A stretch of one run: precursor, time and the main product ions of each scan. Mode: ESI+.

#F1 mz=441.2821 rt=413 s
# Peak m/z | RA
109.1124 | 2.1
133.0688 | 4.0
137.1111 | 2.9
140.1080 | 2.3
147.1188 | 2.5
174.0989 | 2.2
184.8914 | 1.8
191.1801 | 1.8
213.0741 | 4.2
227.2002 | 1.7
229.1980 | 2.2
231.0822 | 4.7
270.1636 | 2.8
283.0668 | 2.6
303.1039 | 2.3
380.2325 | 3.0
380.3195 | 3.9
380.8468 | 2.5
383.2813 | 4.1
407.2217 | 2.2
423.3508 | 2.2
426.3252 | 2.9
436.6679 | 2.0
438.5159 | 2.1
439.2087 | 1.8
439.2782 | 2.0
439.5034 | 1.9
441.2822 | 100.0

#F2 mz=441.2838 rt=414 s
# Peak m/z | RA
175.0130 | 9.3
177.1598 | 5.3
180.9475 | 10.3
255.2370 | 5.3
259.2452 | 4.8
308.8355 | 12.1
310.2768 | 4.8
319.1901 | 4.3
335.2649 | 7.1
354.0180 | 7.6
422.2826 | 6.8
427.3288 | 5.0
438.2306 | 5.0
438.4986 | 7.8
439.2291 | 6.5
439.3489 | 13.4
439.5006 | 5.5
441.2875 | 100.0

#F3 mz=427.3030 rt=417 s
# Peak m/z | RA
135.1144 | 2.5
145.0999 | 2.2
161.1070 | 3.5
166.0902 | 2.1
205.1635 | 1.7
263.1689 | 2.2
327.7860 | 2.6
329.1865 | 3.0
338.7686 | 2.0
364.2830 | 2.2
367.2771 | 2.4
391.3320 | 2.6
409.3092 | 2.6
420.6935 | 3.2
423.1089 | 2.7
425.2089 | 2.0
425.2625 | 4.2
427.3029 | 100.0

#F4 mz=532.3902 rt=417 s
# Peak m/z | RA
99.0788 | 6.5
101.0931 | 13.4
108.0868 | 13.4
117.0903 | 100.0
121.0680 | 7.2
133.0867 | 15.1
135.0790 | 7.9
135.1071 | 8.6
163.0764 | 8.6
165.0990 | 13.1
174.8018 | 7.6
175.1323 | 62.9
233.1340 | 11.7
233.1767 | 28.9
234.1704 | 5.8
258.1111 | 11.0
264.2358 | 5.8
291.2158 | 10.0
335.2905 | 5.8
371.1906 | 10.7
385.2658 | 7.6
405.2192 | 6.2
465.3502 | 7.9
512.2878 | 6.2
514.4608 | 9.6
524.8422 | 7.6
530.3942 | 12.4
530.4278 | 6.9

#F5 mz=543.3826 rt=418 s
# Peak m/z | RA
81.0313 | 17.6
97.1036 | 13.5
101.0947 | 7.6
117.0899 | 100.0
133.0980 | 10.7
175.1252 | 14.1
176.1452 | 7.9
182.8706 | 6.5
186.1133 | 8.3
230.2029 | 6.5
233.1745 | 9.0
271.2100 | 11.7
276.1649 | 11.4
289.2203 | 6.5
291.2277 | 16.9
335.8670 | 9.3
379.2538 | 6.2
379.3175 | 6.9
389.2466 | 6.2
427.2189 | 9.0
441.3080 | 5.9
446.2743 | 6.2
502.2694 | 9.3
507.1156 | 6.2
540.6542 | 8.3
541.2141 | 7.6
541.3156 | 12.1
541.5091 | 23.4

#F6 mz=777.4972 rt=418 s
# Peak m/z | RA
107.0866 | 4.6
120.0795 | 4.9
134.0885 | 3.6
161.1347 | 3.8
171.1365 | 15.5
172.1379 | 10.1
177.1001 | 3.7
221.1330 | 3.8
287.2404 | 3.8
398.3527 | 3.6
465.2881 | 5.5
481.3259 | 5.8
483.2982 | 4.8
527.2897 | 3.6
533.3720 | 3.6
541.3464 | 6.6
633.3860 | 10.4
660.3920 | 3.4
661.4047 | 6.8
719.4039 | 6.2
721.4164 | 4.2
757.0442 | 4.3
773.9692 | 5.5
774.5568 | 3.4
775.4608 | 3.4
775.5505 | 3.5
775.9681 | 4.8
777.4996 | 100.0

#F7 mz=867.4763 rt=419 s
# Peak m/z | RA
133.0875 | 10.6
138.1354 | 6.8
149.0726 | 9.5
169.0834 | 7.0
169.1988 | 9.0
175.1496 | 7.9
179.0907 | 7.0
197.1291 | 11.3
507.3452 | 9.0
567.3669 | 14.4
619.2079 | 7.0
620.3793 | 8.3
625.4039 | 7.9
627.3892 | 7.4
627.4207 | 8.8
687.4208 | 7.0
747.4500 | 9.3
748.4163 | 9.5
807.4471 | 30.0
808.4770 | 9.3
809.4037 | 8.8
809.4617 | 10.2
811.7679 | 7.0
863.4664 | 7.7
864.4502 | 7.2
865.4924 | 26.4
865.5822 | 7.4
867.4681 | 100.0

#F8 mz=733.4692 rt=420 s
# Peak m/z | RA
80.0542 | 4.4
89.0601 | 5.1
171.1403 | 10.7
184.0726 | 100.0
185.0755 | 5.5
186.0763 | 6.3
371.2863 | 5.1
464.2529 | 7.3
541.5277 | 4.9
611.3731 | 7.4
611.4206 | 4.9
671.4163 | 5.6
672.4085 | 4.3
710.6666 | 4.0
712.5876 | 5.0
730.4719 | 9.3
730.5206 | 6.0
730.5711 | 5.7
731.5363 | 4.1
731.6072 | 23.5
731.9381 | 5.9
733.4776 | 80.0

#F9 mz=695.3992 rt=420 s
# Peak m/z | RA
134.1046 | 6.0
142.0900 | 7.1
154.0524 | 7.3
165.0900 | 5.6
194.8003 | 5.6
275.1954 | 6.7
278.1621 | 8.0
280.9491 | 6.4
281.1719 | 6.0
319.1779 | 5.5
355.1511 | 6.0
389.2507 | 5.6
395.2930 | 6.2
455.3049 | 8.5
513.3538 | 12.0
515.3229 | 14.6
575.3591 | 20.4
576.3625 | 6.0
626.8683 | 6.2
633.3981 | 6.4
635.3768 | 23.6
636.3840 | 7.1
654.8358 | 8.2
663.9086 | 6.5
692.4124 | 8.2
692.4547 | 12.2
693.3956 | 16.2
695.4017 | 100.0

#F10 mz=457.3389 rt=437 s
# Peak m/z | RA
132.0975 | 67.6
135.1177 | 67.6
137.0960 | 47.1
189.1574 | 52.9
205.1514 | 52.9
214.1607 | 91.2
241.8519 | 47.1
319.0956 | 50.0
375.1852 | 55.9
413.8336 | 61.8
415.2183 | 58.8
454.3654 | 47.1
455.3448 | 100.0

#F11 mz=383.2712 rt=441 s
# Peak m/z | RA
81.0694 | 7.5
95.0845 | 7.8
105.0712 | 9.2
131.0834 | 9.6
132.0994 | 10.6
136.1216 | 12.3
139.1226 | 7.2
254.1920 | 7.2
381.2647 | 5.5
381.3150 | 7.2
381.3501 | 6.5
383.2735 | 100.0

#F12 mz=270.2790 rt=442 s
# Peak m/z | RA
83.0894 | 6.3
88.0728 | 7.2
107.0806 | 8.9
125.1007 | 6.9
151.1177 | 8.3
191.1795 | 5.4
270.2806 | 100.0

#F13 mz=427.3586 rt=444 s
# Peak m/z | RA
81.0687 | 40.7
109.1007 | 35.6
118.0664 | 40.7
120.0804 | 59.3
135.0877 | 47.5
156.0585 | 62.7
165.0909 | 69.5
173.1336 | 54.2
174.1383 | 37.3
176.1446 | 44.1
177.0955 | 30.5
184.0723 | 33.9
189.1636 | 39.0
195.1176 | 33.9
219.1421 | 33.9
239.1651 | 61.0
275.2397 | 49.2
282.2749 | 32.2
298.1778 | 33.9
307.2633 | 32.2
327.1708 | 32.2
383.1783 | 57.6
385.7392 | 33.9
389.2334 | 37.3
411.3301 | 33.9
424.5001 | 35.6
425.3593 | 40.7
427.3565 | 100.0

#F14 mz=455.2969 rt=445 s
# Peak m/z | RA
99.0438 | 6.0
160.9362 | 8.2
218.1696 | 9.9
220.8501 | 4.8
271.2254 | 9.7
395.7228 | 8.8
397.1683 | 6.8
408.3720 | 6.2
412.2771 | 8.0
453.3056 | 5.7
455.2929 | 100.0

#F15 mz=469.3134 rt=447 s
# Peak m/z | RA
107.0740 | 4.6
127.1409 | 2.9
142.0303 | 3.5
177.1648 | 3.1
188.0684 | 5.8
194.9381 | 2.6
197.0013 | 2.0
208.1295 | 2.4
213.0685 | 2.5
251.8190 | 3.5
283.2703 | 2.3
284.8171 | 2.0
309.2763 | 2.1
351.2099 | 3.5
407.2804 | 3.1
411.3117 | 2.9
423.3350 | 2.7
427.3504 | 2.1
428.9678 | 3.1
439.8687 | 2.8
449.2102 | 2.3
452.3380 | 2.1
466.4932 | 2.2
466.5331 | 2.9
467.2867 | 3.6
467.3292 | 2.9
467.5230 | 3.5
469.3156 | 100.0

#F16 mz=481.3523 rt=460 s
# Peak m/z | RA
81.0673 | 3.0
86.0610 | 2.5
133.1024 | 2.0
212.2107 | 3.2
215.1130 | 1.9
218.9252 | 1.9
254.1415 | 3.4
303.9537 | 2.7
311.1756 | 1.9
322.9576 | 2.4
323.8531 | 2.4
324.6958 | 3.0
326.1593 | 3.2
326.9596 | 2.4
359.9844 | 1.9
361.2503 | 1.6
385.7426 | 1.5
419.2761 | 1.7
420.9959 | 1.9
425.1990 | 2.0
435.3541 | 2.1
439.2303 | 1.5
439.3250 | 1.6
465.2812 | 2.1
478.3186 | 2.4
478.3964 | 2.5
481.3481 | 100.0

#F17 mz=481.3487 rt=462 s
# Peak m/z | RA
115.0673 | 7.6
117.0954 | 8.8
145.0530 | 7.9
215.1857 | 5.8
216.1405 | 7.9
265.2465 | 7.4
312.3250 | 5.3
313.2633 | 5.3
362.3041 | 3.9
376.6672 | 6.7
420.0272 | 5.1
420.0949 | 7.4
462.2095 | 4.2
481.3512 | 100.0

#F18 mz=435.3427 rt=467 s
# Peak m/z | RA
98.9839 | 100.0
100.1206 | 5.5
116.9920 | 4.3
151.0733 | 10.9
164.9866 | 4.7
177.0955 | 5.1
180.0197 | 6.6
191.1088 | 7.7
195.0064 | 5.9
195.1222 | 5.1
196.9812 | 10.2
210.1057 | 4.7
229.0107 | 4.2
261.1842 | 7.4
267.1742 | 4.9
383.1505 | 4.3
414.3482 | 13.8
415.3447 | 13.0

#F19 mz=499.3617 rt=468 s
# Peak m/z | RA
104.1053 | 2.9
127.0177 | 4.4
151.1467 | 4.4
185.9758 | 3.4
205.1938 | 4.2
296.1828 | 2.9
307.2545 | 2.8
316.9837 | 3.1
340.8042 | 2.8
358.1716 | 3.3
377.0593 | 3.9
394.2146 | 4.4
441.3361 | 4.2
461.3326 | 4.1
496.5801 | 3.4
497.2237 | 2.6
497.5083 | 2.9
499.3590 | 100.0

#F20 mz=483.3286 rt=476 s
# Peak m/z | RA
111.1117 | 11.8
121.0647 | 9.0
159.1389 | 7.1
162.9043 | 5.6
202.9707 | 5.3
277.0618 | 5.3
422.1291 | 6.5
434.1950 | 5.6
466.3332 | 5.3
466.3780 | 5.0
480.5462 | 12.7
481.3594 | 5.9
481.4773 | 5.9
481.5564 | 8.4
483.3306 | 100.0

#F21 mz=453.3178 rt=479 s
# Peak m/z | RA
85.0636 | 5.4
153.9513 | 7.7
201.1384 | 10.3
218.0230 | 8.7
233.1672 | 5.8
301.2948 | 8.7
341.3262 | 8.7
351.1956 | 7.4
379.1435 | 5.4
451.3310 | 12.5
453.3226 | 100.0

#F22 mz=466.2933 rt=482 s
# Peak m/z | RA
87.0417 | 71.1
91.0562 | 51.1
121.0998 | 53.3
125.0243 | 84.4
126.0212 | 42.2
133.0841 | 55.5
151.1169 | 51.1
161.1292 | 60.0
164.9104 | 48.9
167.0634 | 64.4
177.1108 | 44.5
212.1390 | 100.0
217.2016 | 64.4
221.0789 | 66.7
227.1728 | 46.7
242.2549 | 100.0
267.1364 | 46.7
289.2834 | 71.1
299.0652 | 57.8
300.0620 | 44.5
316.2114 | 57.8
341.2843 | 42.2
344.1924 | 51.1
428.0954 | 42.2
429.0231 | 51.1
445.3572 | 60.0
463.7593 | 44.5
464.2807 | 55.5

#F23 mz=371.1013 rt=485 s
# Peak m/z | RA
81.0696 | 5.5
85.0642 | 8.8
91.0596 | 17.3
131.0873 | 7.6
167.0589 | 10.9
192.0024 | 6.1
205.1068 | 7.6
226.0090 | 8.5
227.1931 | 9.4
250.9672 | 26.0
266.0200 | 4.8
266.9947 | 15.5
268.9741 | 28.8
270.9768 | 6.4
278.9750 | 4.8
281.0504 | 13.0
283.0451 | 6.4
284.0274 | 5.2
285.0082 | 42.1
286.0100 | 9.1
287.0059 | 10.3
299.0576 | 13.9
311.2107 | 9.4
342.8376 | 6.4
343.2734 | 7.9
355.0700 | 100.0
356.0753 | 44.2
357.0637 | 14.2

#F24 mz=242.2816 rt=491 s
# Peak m/z | RA
85.0997 | 15.8
95.0852 | 4.0
109.1019 | 2.2
125.9643 | 4.0
189.1269 | 3.3
220.0344 | 3.0
223.0623 | 2.7
242.2838 | 100.0

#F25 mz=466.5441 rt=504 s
# Peak m/z | RA
97.0993 | 81.8
127.1521 | 60.6
169.1026 | 63.6
207.0385 | 93.9
212.2390 | 87.9
223.0585 | 100.0
225.0777 | 54.5
255.7516 | 57.6
260.0880 | 96.9
270.3177 | 66.6
282.0492 | 57.6
283.0677 | 96.9
285.2549 | 63.6
347.2120 | 54.5
353.2093 | 66.6
389.2321 | 60.6
451.7967 | 57.6
464.3169 | 60.6
464.3519 | 48.5

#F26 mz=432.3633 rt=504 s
# Peak m/z | RA
85.1011 | 9.0
98.8902 | 9.9
98.9834 | 100.0
116.9933 | 9.3
133.1024 | 9.0
135.0816 | 12.0
151.0748 | 26.5
152.0787 | 7.6
155.0832 | 7.6
156.0237 | 8.5
160.0879 | 7.0
164.9864 | 10.5
165.0924 | 7.6
174.0617 | 9.0
180.9816 | 11.4
185.0612 | 6.7
191.1054 | 25.1
192.1107 | 15.5
195.0032 | 8.7
199.9817 | 8.5
203.1053 | 9.9
221.1956 | 8.7
267.1763 | 12.0
271.0603 | 7.0
275.1945 | 6.7
293.2814 | 7.0
343.2220 | 7.9
430.3857 | 7.0

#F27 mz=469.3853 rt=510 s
# Peak m/z | RA
87.0451 | 7.3
159.1126 | 4.1
199.1341 | 4.1
203.1758 | 4.1
219.1668 | 7.5
242.2868 | 8.6
255.0693 | 4.8
255.2091 | 6.8
267.2676 | 5.7
277.1563 | 7.0
282.2855 | 3.9
283.0180 | 4.5
346.2364 | 5.7
402.7581 | 8.2
421.3254 | 4.3
451.4320 | 5.4
455.2632 | 4.1
462.4859 | 4.3
464.6952 | 3.6
465.7428 | 5.4
466.5364 | 79.6
467.2535 | 5.0
467.3424 | 9.1
467.5374 | 46.3
469.3878 | 100.0

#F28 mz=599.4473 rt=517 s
# Peak m/z | RA
81.0301 | 17.3
87.0449 | 31.8
99.0374 | 6.9
101.0934 | 7.8
117.0934 | 27.8
173.1505 | 36.1
175.1306 | 13.1
181.7832 | 12.4
185.1345 | 6.9
186.1265 | 6.9
204.1319 | 6.7
214.1600 | 20.7
215.1474 | 7.8
217.1258 | 8.6
231.1916 | 14.0
232.1850 | 7.8
240.1706 | 8.6
243.1777 | 12.8
272.7098 | 8.3
299.2391 | 7.6
301.0625 | 6.9
350.2785 | 7.8
437.1878 | 7.1
445.3302 | 9.3
544.4039 | 7.4
559.4559 | 10.2
597.5969 | 8.3
599.4531 | 100.0

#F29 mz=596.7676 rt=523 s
# Peak m/z | RA
86.0620 | 59.6
87.0448 | 64.4
99.0783 | 52.9
117.0518 | 67.3
117.0905 | 100.0
118.0931 | 24.0
132.0626 | 46.1
137.0949 | 32.7
147.1176 | 26.0
175.1311 | 42.3
230.1074 | 23.1
239.0830 | 31.7
255.2329 | 33.6
268.6988 | 31.7
278.1863 | 24.0
310.3196 | 83.6
311.3098 | 29.8
312.3225 | 22.1
327.2346 | 50.0
349.2614 | 26.0
384.7379 | 26.0
389.2597 | 26.0
495.2440 | 26.0
509.4012 | 31.7
531.6734 | 26.0
546.5571 | 30.8
593.5927 | 37.5
594.6071 | 38.5

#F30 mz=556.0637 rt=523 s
# Peak m/z | RA
77.0560 | 9.5
81.0297 | 9.5
101.0953 | 11.8
108.0878 | 12.4
117.0899 | 100.0
141.9578 | 9.5
157.1284 | 10.3
175.1319 | 61.5
186.1201 | 29.3
196.1412 | 9.8
200.1243 | 10.6
204.1533 | 10.9
205.1103 | 10.1
215.1507 | 17.0
233.1736 | 29.6
263.1996 | 12.4
291.2091 | 11.2
313.1935 | 11.2
318.2546 | 10.3
371.1111 | 10.1
373.1103 | 12.1
389.2538 | 14.9
442.3361 | 10.3
537.4518 | 10.9
553.2765 | 13.8
553.3196 | 14.1
553.4009 | 27.0
554.4041 | 12.1

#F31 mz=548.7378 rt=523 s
# Peak m/z | RA
99.0781 | 4.3
108.0872 | 8.0
115.0757 | 15.4
117.0904 | 100.0
118.0916 | 8.3
146.1126 | 19.8
157.1395 | 7.2
175.1311 | 40.2
182.9699 | 6.1
199.1712 | 5.4
200.1723 | 4.6
204.1471 | 8.0
232.1630 | 7.0
233.1707 | 19.3
234.1758 | 4.1
291.2102 | 4.8
298.2654 | 5.9
298.3389 | 5.4
322.3387 | 4.8
346.0800 | 6.3
350.2574 | 5.9
411.9878 | 4.1
412.9629 | 4.8
505.2962 | 4.1

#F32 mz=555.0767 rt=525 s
# Peak m/z | RA
81.0304 | 17.7
87.0362 | 8.2
99.0426 | 6.9
100.0891 | 7.9
101.0985 | 15.9
115.0765 | 15.1
117.0913 | 100.0
157.0993 | 11.1
174.1227 | 7.9
175.1321 | 49.7
176.1358 | 8.7
186.1254 | 13.8
204.1470 | 11.4
215.1453 | 18.2
233.1785 | 17.5
244.1663 | 13.0
255.1618 | 8.7
273.1840 | 19.0
282.2773 | 11.9
291.2113 | 15.3
299.3192 | 7.9
302.7180 | 7.4
320.7248 | 7.1
429.2947 | 10.1
475.4434 | 7.1
525.4147 | 7.7
553.2961 | 7.9
553.4062 | 55.3

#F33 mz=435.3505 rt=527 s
# Peak m/z | RA
98.9837 | 100.0
116.9920 | 6.0
157.1205 | 4.3
213.0079 | 4.0
267.1760 | 11.1

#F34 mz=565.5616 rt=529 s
# Peak m/z | RA
99.0810 | 7.6
115.0734 | 14.3
117.0925 | 33.7
157.1041 | 8.8
186.1229 | 7.4
191.9000 | 7.1
192.1773 | 7.1
215.1431 | 7.4
233.1773 | 6.4
244.1656 | 8.6
252.1411 | 11.2
273.1638 | 8.8
281.2932 | 15.0
282.2734 | 41.1
283.0353 | 7.8
283.2725 | 8.8
299.3010 | 18.3
300.3035 | 6.4
309.3259 | 9.7
310.3104 | 100.0
311.3096 | 9.5
327.3376 | 14.5
331.2328 | 6.9
401.0370 | 6.7
503.4830 | 7.1
563.3522 | 15.7
563.4794 | 6.4
565.5675 | 40.6

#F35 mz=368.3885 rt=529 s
# Peak m/z | RA
111.1177 | 8.0
121.0991 | 8.6
151.0158 | 4.1
154.1313 | 5.7
156.0932 | 6.0
162.1767 | 8.6
183.1969 | 10.1
184.0746 | 5.2
200.2029 | 4.4
284.2940 | 6.2
325.0769 | 4.7
326.3446 | 6.7
349.3119 | 4.4
351.2293 | 10.1
368.3880 | 100.0

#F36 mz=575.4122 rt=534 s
# Peak m/z | RA
81.0306 | 21.7
100.0842 | 8.1
115.0750 | 12.2
117.0903 | 100.0
146.1104 | 47.3
147.1102 | 6.7
157.1176 | 18.7
166.8299 | 10.4
175.1342 | 57.5
177.1111 | 6.9
184.9646 | 11.3
186.1275 | 25.6
188.8805 | 8.8
215.1464 | 18.7
233.1732 | 24.0
235.1902 | 11.1
273.1878 | 30.0
274.1909 | 8.1
281.2944 | 7.4
291.2152 | 21.9
302.6998 | 7.9
373.2313 | 8.1
487.3282 | 8.5
508.3358 | 9.5
572.4177 | 7.4
572.5895 | 6.9
573.3651 | 19.9
575.4076 | 31.0

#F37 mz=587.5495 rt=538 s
# Peak m/z | RA
87.0438 | 7.4
98.9860 | 3.6
108.0861 | 4.4
116.0688 | 4.9
117.0921 | 9.9
121.0982 | 4.8
129.1037 | 3.2
154.1245 | 3.8
157.1025 | 4.1
211.1653 | 3.9
228.1236 | 3.9
274.8549 | 5.2
284.2953 | 3.5
286.8289 | 3.5
329.9676 | 3.0
380.1034 | 4.4
425.3089 | 3.0
425.6723 | 3.0
475.9983 | 6.2
531.2504 | 6.0
549.4809 | 3.3
558.0182 | 14.7
565.8920 | 3.2
584.4559 | 3.0
584.5570 | 10.6
585.4478 | 4.9
585.8148 | 4.1
587.5505 | 100.0

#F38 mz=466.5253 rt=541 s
# Peak m/z | RA
89.0585 | 81.8
95.0856 | 68.2
191.1402 | 65.9
209.0115 | 72.7
227.1994 | 63.6
239.0965 | 56.8
270.3054 | 43.2
298.0718 | 54.5
301.0569 | 47.7
341.2715 | 59.1
356.0536 | 45.4
404.6942 | 100.0
423.1631 | 36.4
430.1022 | 84.1
451.4576 | 54.5
463.3795 | 45.4

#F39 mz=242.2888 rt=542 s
# Peak m/z | RA
85.1005 | 100.0
127.0792 | 34.0
184.9674 | 17.5
239.9604 | 26.8

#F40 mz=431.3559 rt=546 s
# Peak m/z | RA
98.9838 | 100.0
113.1355 | 4.5
116.9924 | 16.9
135.0779 | 4.2
137.0616 | 6.0
151.0738 | 14.4
165.0523 | 8.2
165.0909 | 18.6
166.0416 | 4.3
167.0687 | 27.6
168.0763 | 4.6
169.8573 | 6.7
177.1121 | 4.3
179.1029 | 5.1
193.0842 | 6.3
218.2020 | 5.3
219.1343 | 7.6
233.1415 | 5.7
267.1778 | 4.5
283.9082 | 4.8
289.6907 | 4.2
319.3097 | 4.5
359.2068 | 4.8
360.7839 | 4.5
403.3243 | 4.3
429.2859 | 12.4
429.3737 | 10.8
431.3536 | 59.4

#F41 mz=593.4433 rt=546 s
# Peak m/z | RA
81.0365 | 8.7
90.9786 | 7.3
101.0967 | 6.9
115.0821 | 10.9
117.0904 | 100.0
175.1326 | 60.5
185.1174 | 7.6
186.1275 | 8.3
195.8077 | 15.1
232.1649 | 7.6
233.1697 | 23.6
234.8291 | 9.9
235.1918 | 7.6
243.1535 | 9.2
244.1648 | 31.4
255.1564 | 11.6
262.1963 | 9.5
273.6949 | 10.4
282.2809 | 10.4
283.0265 | 6.6
291.2221 | 22.7
310.3096 | 34.3
311.3137 | 16.1
327.3364 | 21.3
331.1956 | 10.2
476.3354 | 6.9
532.3571 | 7.1
541.5160 | 6.9

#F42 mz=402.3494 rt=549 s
# Peak m/z | RA
97.1008 | 5.5
99.1176 | 5.5
117.9589 | 4.8
121.0612 | 6.0
135.0872 | 6.5
136.0523 | 13.8
137.0617 | 40.2
138.0669 | 5.0
140.9581 | 5.5
150.0667 | 16.1
163.0748 | 6.0
172.1208 | 5.8
177.0884 | 32.7
178.0843 | 8.8
191.1026 | 8.5
192.1017 | 5.5
193.1181 | 7.5
207.1257 | 4.5
245.2221 | 5.3
249.1440 | 7.8
299.2971 | 5.5
340.9567 | 9.0
359.2896 | 4.3
377.3266 | 4.0
400.2769 | 9.8
400.3074 | 9.8
400.3698 | 4.3
402.3497 | 100.0

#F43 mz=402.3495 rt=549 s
# Peak m/z | RA
81.0687 | 5.8
83.0830 | 6.0
121.0608 | 15.5
131.0885 | 11.2
133.0907 | 4.6
136.0546 | 10.2
137.0592 | 20.1
138.0671 | 3.6
149.0202 | 3.8
164.0809 | 6.2
175.0723 | 5.4
177.0910 | 23.1
190.9018 | 9.0
191.1101 | 6.2
192.1144 | 4.4
195.1145 | 5.6
205.1024 | 4.2
299.1622 | 3.8
332.2876 | 5.0
340.3608 | 6.4
346.0742 | 4.2
359.3491 | 3.4
400.2419 | 3.6
400.3794 | 4.0
402.3487 | 100.0

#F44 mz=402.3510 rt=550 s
# Peak m/z | RA
83.0870 | 6.1
127.1107 | 6.6
136.0541 | 7.1
137.0584 | 28.5
176.9021 | 5.4
177.0894 | 24.3
178.0991 | 12.6
191.1091 | 6.1
192.1136 | 7.3
215.1334 | 6.1
243.0155 | 9.5
262.1892 | 4.4
267.7937 | 8.5
272.1329 | 7.1
288.1098 | 4.4
292.0255 | 7.8
324.1952 | 4.6
332.3674 | 8.0
338.1886 | 6.8
377.3150 | 4.9
400.2969 | 15.1
400.3694 | 10.2
402.3510 | 100.0

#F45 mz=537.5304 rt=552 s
# Peak m/z | RA
76.0360 | 16.6
87.0457 | 13.0
98.9827 | 5.9
133.0876 | 6.6
161.0805 | 5.9
198.9058 | 8.3
223.0647 | 9.8
250.2524 | 7.8
256.2625 | 9.5
271.2714 | 6.4
281.2902 | 13.0
282.2790 | 100.0
283.2812 | 22.7
291.0377 | 9.5
297.0862 | 7.3
298.2320 | 6.4
299.3077 | 20.0
300.2957 | 6.1
309.2304 | 6.1
331.0985 | 6.8
336.7881 | 6.6
357.2370 | 6.6
359.1956 | 7.6
514.2290 | 6.4
534.5581 | 7.6
535.5297 | 6.6
535.5562 | 6.8
537.5331 | 38.4

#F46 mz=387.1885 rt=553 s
# Peak m/z | RA
95.0872 | 26.9
177.1042 | 15.7
187.0731 | 15.7
208.1137 | 22.2
224.2093 | 22.2
225.0409 | 64.8
232.1009 | 27.8
244.0676 | 24.1
283.1505 | 14.8
284.2693 | 23.1
299.0620 | 32.4
309.2252 | 16.7
339.3383 | 21.3
340.3469 | 20.4
341.1887 | 17.6
379.8259 | 14.8
385.1877 | 41.7
385.2537 | 100.0
385.3382 | 38.9

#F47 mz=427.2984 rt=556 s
# Peak m/z | RA
97.0988 | 5.9
117.0933 | 10.3
126.0533 | 8.9
165.0880 | 14.5
177.0909 | 5.0
189.0765 | 5.3
205.1940 | 6.7
231.2169 | 6.7
408.3049 | 5.6
408.3913 | 4.7
410.4641 | 6.7
424.3564 | 6.1
425.0995 | 6.4
425.3651 | 12.5
425.4923 | 8.4
427.3018 | 100.0

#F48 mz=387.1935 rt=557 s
# Peak m/z | RA
95.0871 | 10.6
111.0773 | 4.7
178.1508 | 4.4
205.1947 | 4.2
278.2141 | 5.9
283.1445 | 6.4
339.3470 | 4.7
341.1960 | 25.9
371.2249 | 4.4
385.2252 | 4.4
385.2594 | 33.0
385.3542 | 4.7
387.1975 | 100.0

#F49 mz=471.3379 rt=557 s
# Peak m/z | RA
84.0432 | 11.3
107.0794 | 8.2
109.0989 | 7.3
242.2882 | 10.1
271.3216 | 7.6
273.2400 | 6.4
283.2891 | 5.2
313.2813 | 5.8
350.7610 | 6.7
356.1803 | 6.4
365.1758 | 10.4
366.0246 | 5.8
391.3557 | 5.5
408.2466 | 5.8
411.2322 | 6.4
468.2605 | 4.9
468.4319 | 7.9
468.5448 | 16.8
469.3020 | 6.1
469.5378 | 6.4
471.3320 | 100.0

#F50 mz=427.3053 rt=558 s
# Peak m/z | RA
163.1492 | 6.3
165.0906 | 12.1
174.1031 | 4.8
177.1284 | 4.8
178.9991 | 3.4
317.7794 | 4.8
320.2942 | 4.4
355.3087 | 3.2
367.1053 | 4.0
382.8264 | 3.6
424.6728 | 4.2
425.1909 | 5.1
425.2917 | 8.3
427.3044 | 100.0

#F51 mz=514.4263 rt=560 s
# Peak m/z | RA
89.0606 | 88.0
98.9850 | 35.8
128.0707 | 56.7
141.0724 | 32.8
180.1113 | 35.8
189.1345 | 32.8
199.0268 | 46.3
215.0071 | 41.8
218.1564 | 29.9
254.2507 | 37.3
265.0196 | 37.3
284.2842 | 34.3
289.1086 | 26.9
399.7541 | 31.3
432.3525 | 34.3
435.3788 | 38.8
438.3951 | 29.9
442.3614 | 31.3
451.3310 | 28.4
468.4171 | 56.7
469.3174 | 34.3
470.3240 | 34.3
477.4456 | 52.2
494.4368 | 26.9
511.2404 | 31.3
511.3911 | 79.1
512.4924 | 83.6
514.4268 | 100.0

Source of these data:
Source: Homo sapiens
Instrument: maXis impact HD
Study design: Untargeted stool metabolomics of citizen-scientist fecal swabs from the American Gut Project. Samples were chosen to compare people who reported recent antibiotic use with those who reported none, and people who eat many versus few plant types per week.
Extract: 90% ethanol-water
Method: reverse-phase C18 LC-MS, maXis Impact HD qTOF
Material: stool (fecal swab)
Title: American Gut Phase 1 - Metabolomics
Tags: human, stool, fecal, metabolome
Accession: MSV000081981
